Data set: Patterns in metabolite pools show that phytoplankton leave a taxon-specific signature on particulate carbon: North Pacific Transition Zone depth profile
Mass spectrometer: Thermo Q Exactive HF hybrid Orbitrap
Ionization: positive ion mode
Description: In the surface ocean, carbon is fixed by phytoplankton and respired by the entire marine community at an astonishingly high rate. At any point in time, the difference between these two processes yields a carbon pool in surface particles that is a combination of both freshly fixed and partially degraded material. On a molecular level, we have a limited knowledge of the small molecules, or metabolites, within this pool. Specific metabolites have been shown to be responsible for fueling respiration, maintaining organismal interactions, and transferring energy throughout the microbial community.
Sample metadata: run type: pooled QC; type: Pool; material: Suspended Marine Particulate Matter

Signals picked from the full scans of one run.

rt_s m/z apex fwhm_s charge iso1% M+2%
388 138.043 3.5e4 10 - - -
388 326.925 3.4e4 5 - - -
388 461.139 3.4e4 6 - - -
389 211.144 5.3e4 92 - - -
389 195.124 4.9e4 6 - - -
389 111.075 3.7e4 20 - - -
389 149.060 3.6e4 17 - - -
389 169.108 3.4e4 17 - - -
389 245.150 3.3e4 8 - - -
389 174.112 3.3e4 16 - - -
389 143.048 3.2e4 19 - - -
389 234.134 3.0e4 12 - - -
389 120.091 2.9e4 8 - - -
390 207.124 1.3e5 400 - - -
390 658.250 4.0e4 8 - - -
390 242.158 4.0e4 9 - - -
390 121.072 3.4e4 6 - - -
390 107.049 3.3e4 11 - - -
390 187.097 3.2e4 17 - - -
390 540.711 2.9e4 6 - - -
390 328.202 2.9e4 14 - - -
390 198.099 1.7e5 24 - - -
390 339.621 6.0e4 40 - - -
390 195.113 5.2e4 71 - - -
390 101.108 5.0e4 258 - - -
390 226.107 4.7e4 37 - - -
390 161.092 4.1e4 8 - - -
390 211.299 3.7e4 15 - - -
390 106.053 3.6e4 14 - - -
390 212.895 3.4e4 17 - - -
391 166.117 4.1e4 21 - - -
391 82.066 3.7e4 10 - - -
391 210.124 3.7e4 15 - - -
391 209.103 3.5e4 9 - - -
391 176.118 3.5e4 6 - - -
391 867.339 3.4e4 16 - - -
391 182.104 3.1e4 14 - - -
392 122.547 4.2e4 9 - - -
393 445.665 3.9e4 14 - - -
393 283.165 3.6e4 68 - - -
393 100.051 3.2e4 8 - - -
393 415.211 3.2e4 15 - - -
393 656.753 3.2e4 8 - - -
394 136.076 4.6e4 112 - - -
394 161.096 3.9e4 54 - - -
395 366.210 3.4e4 11 - - -
396 102.034 2.9e4 6 - - -
397 76.125 4.5e4 6 - - -
398 284.197 3.9e4 12 - - -
399 455.188 4.8e4 11 - - -
399 161.082 3.5e4 5 - - -
399 439.186 1.1e5 18 - - -
399 200.103 4.1e4 24 - - -
399 159.028 3.7e4 21 - - -
400 238.107 1.3e5 24 - - -
400 370.234 8.5e4 394 - - -
400 540.213 5.3e4 30 - - -
400 387.978 4.5e4 22 - - -
400 226.108 4.1e4 8 - - -
400 294.097 4.0e4 7 - - -
400 242.223 3.1e4 5 - - -
400 97.065 2.8e4 13 - - -
401 76.248 9.6e4 11 - - -
401 204.113 3.9e4 14 - - -
401 122.006 3.7e4 9 - - -
401 147.055 3.6e4 6 - - -
401 121.072 3.5e4 6 - - -
401 309.041 3.2e4 10 - - -
401 281.150 3.1e4 9 - - -
402 416.987 1.0e5 34 - - -
402 343.150 4.7e4 16 - - -
402 467.134 4.7e4 14 - - -
402 138.091 4.2e4 13 - - -
402 240.171 3.4e4 5 - - -
402 215.103 3.1e4 5 - - -
402 169.134 3.0e4 9 - - -
403 219.170 1.3e5 14 - - -
403 550.709 1.2e5 49 - - -
403 76.125 5.9e4 5 - - -
403 658.250 5.5e4 31 - - -
403 244.119 3.5e4 7 - - -
403 211.108 3.2e4 11 - - -
404 301.139 1.1e5 21 - - -
404 434.669 7.4e4 60 - - -
404 115.557 3.7e4 8 - - -
405 212.139 1.7e5 33 - - -
405 539.711 7.2e4 18 - - -
405 301.998 5.5e4 21 - - -
406 399.145 4.6e4 20 - - -
406 208.108 3.6e4 5 - - -
407 117.102 1.3e5 26 - - -
407 76.248 1.1e5 14 - - -
407 168.150 5.3e4 32 - - -
407 551.979 4.7e4 14 - - -
407 316.285 4.7e4 21 - - -
407 218.128 3.8e4 6 - - -
408 208.033 1.0e5 15 - - -
408 294.967 7.6e4 21 - - -
408 101.060 5.3e4 15 - - -
408 329.009 5.1e4 11 - - -
408 197.128 4.9e4 37 - - -
408 382.082 4.5e4 17 - - -
408 330.264 4.4e4 40 - - -
408 76.014 4.3e4 13 - - -
408 413.410 4.3e4 10 - - -
408 168.088 3.7e4 9 - - -
408 193.002 3.3e4 6 - - -
408 207.170 1.1e5 13 - - -
408 303.997 5.2e4 20 - - -
408 553.977 4.3e4 15 - - -
408 336.147 3.6e4 13 - - -
409 75.905 1.3e5 22 - - -
409 76.111 8.3e4 22 - - -
409 76.059 5.1e4 4 - - -
409 472.894 4.6e4 22 - - -
409 343.189 3.6e4 7 - - -
409 239.149 3.4e4 15 - - -
410 193.155 1.6e5 16 - - -
410 213.066 1.2e5 15 - - -
410 519.935 1.1e5 22 - - -
410 240.077 8.1e4 12 - - -
410 447.161 6.7e4 13 - - -
410 580.988 6.5e4 17 - - -
410 110.080 4.6e4 43 - - -
410 182.129 4.6e4 10 - - -
410 551.707 4.0e4 31 - - -
410 299.160 3.9e4 45 - - -
410 167.101 3.8e4 4 - - -
411 227.488 6.7e4 22 - - -
411 215.064 6.0e4 10 - - -
411 358.887 4.8e4 21 - - -
412 578.990 8.2e4 15 - - -
412 194.129 6.0e4 101 - - -
412 256.300 5.8e4 103 - - -
412 296.966 5.7e4 22 - - -
412 522.415 5.6e4 21 - - -
412 92.071 2.9e4 13 - - -
413 434.168 1.4e5 47 - - -
413 465.044 1.3e5 19 - - -
413 713.027 1.3e5 19 - - -
413 127.073 1.2e5 13 - - -
413 152.141 1.1e5 15 - - -
413 517.937 1.1e5 21 - - -
413 715.025 7.9e4 16 - - -
413 491.060 6.4e4 19 - - -
413 271.953 5.9e4 18 - - -
413 173.128 5.7e4 108 - - -
413 113.084 4.9e4 121 - - -
413 331.007 4.0e4 5 - - -
414 77.082 1.5e5 21 - - -
414 413.161 6.7e4 21 - - -
414 380.173 5.8e4 135 - - -
414 163.133 5.1e4 22 - - -
414 261.160 4.7e4 172 - - -
414 131.162 4.4e4 108 - - -
414 126.086 4.0e4 17 - - -
414 191.129 3.8e4 12 - - -
414 106.053 3.5e4 19 - - -
415 461.139 5.6e4 37 - - -
415 329.623 5.2e4 30 - - -
415 332.186 5.0e4 28 - - -
415 551.209 4.5e4 57 - - -
415 244.118 4.4e4 26 - - -
415 219.124 3.6e4 13 - - -
415 400.973 3.3e4 14 - - -
415 192.138 3.2e4 11 - - -
416 657.255 1.3e5 31 - - -
416 323.175 7.2e4 9 - - -
416 163.075 5.2e4 17 - - -
416 867.339 4.8e4 23 - - -
416 245.116 4.7e4 20 - - -
416 656.754 4.6e4 14 - - -
416 104.107 4.6e4 19 - - -
416 176.118 3.6e4 27 - - -
416 95.086 3.2e4 13 - - -
417 345.120 4.6e4 12 - - -
417 222.149 4.1e4 14 - - -
417 130.061 4.1e4 13 - - -
417 540.712 4.1e4 6 - - -
417 427.176 3.4e4 6 - - -
417 221.129 3.0e4 5 - - -
417 323.138 1.6e5 12 - - -
417 182.129 4.6e4 20 - - -
417 226.211 3.6e4 11 - - -
417 244.264 3.5e4 4 - - -
418 94.546 1.0e5 49 - - -
418 84.058 7.8e4 49 - - -
418 154.086 3.7e4 18 - - -
419 435.167 7.2e4 23 - - -
419 147.113 6.8e4 86 - - -
419 211.299 4.1e4 17 - - -
419 200.103 3.9e4 18 - - -
419 108.081 3.4e4 24 - - -
420 223.094 1.3e5 10 - - -
420 113.048 6.3e4 12 - - -
420 105.045 4.0e4 16 - - -
420 132.077 3.1e4 8 - - -
421 151.035 7.7e4 18 - - -
421 158.081 4.5e4 111 - - -
421 158.154 3.8e4 21 - - -
